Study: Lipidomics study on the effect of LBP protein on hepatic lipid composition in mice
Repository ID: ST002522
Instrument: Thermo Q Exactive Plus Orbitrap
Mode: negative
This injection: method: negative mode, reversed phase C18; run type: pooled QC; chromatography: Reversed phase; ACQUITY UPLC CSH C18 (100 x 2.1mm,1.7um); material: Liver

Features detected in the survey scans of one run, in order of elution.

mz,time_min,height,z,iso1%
206.3859,8.24,2.0e5,-,-
307.0341,8.24,1.3e5,-,-
876.5696,8.26,8.5e5,1,44
686.4727,8.26,6.5e5,1,38
499.4123,8.26,5.7e5,1,46
960.5141,8.26,5.2e5,1,47
758.4931,8.26,5.1e5,1,47
206.1349,8.26,4.5e5,-,-
795.5129,8.26,4.1e5,1,66
765.5716,8.26,4.0e5,-,-
1580.0800,8.26,3.0e5,-,-
1543.0467,8.26,2.6e5,-,-
1604.0789,8.26,2.4e5,-,-
792.5134,8.26,2.2e5,-,-
206.1410,8.26,1.9e5,-,-
908.5093,8.26,1.7e5,-,-
815.5171,8.26,1.5e5,-,-
847.5447,8.29,5.9e5,-,-
782.5297,8.29,3.2e5,1,52
1542.0421,8.29,1.7e5,-,-
230.0267,8.29,1.6e5,-,-
220.8827,8.29,1.2e5,-,-
872.4622,8.31,6.1e5,1,54
871.5305,8.31,4.1e5,-,-
866.4453,8.31,3.6e5,-,-
243.1219,8.31,1.1e5,-,-
232.9300,8.31,9.1e4,-,-
1019.5022,8.31,8.5e4,-,-
820.5088,8.33,8.8e5,1,55
828.4757,8.33,8.6e5,1,47
390.8678,8.33,1.2e5,-,-
306.9354,8.33,1.1e5,-,-
813.4853,8.35,9.6e5,1,46
226.7993,8.35,8.8e5,-,-
318.7350,8.35,6.7e5,-,-
540.3271,8.35,6.2e5,-,-
995.5031,8.35,2.2e5,-,-
742.4983,8.35,1.9e5,-,-
480.3064,8.35,1.9e5,-,-
733.4777,8.38,5.6e5,1,47
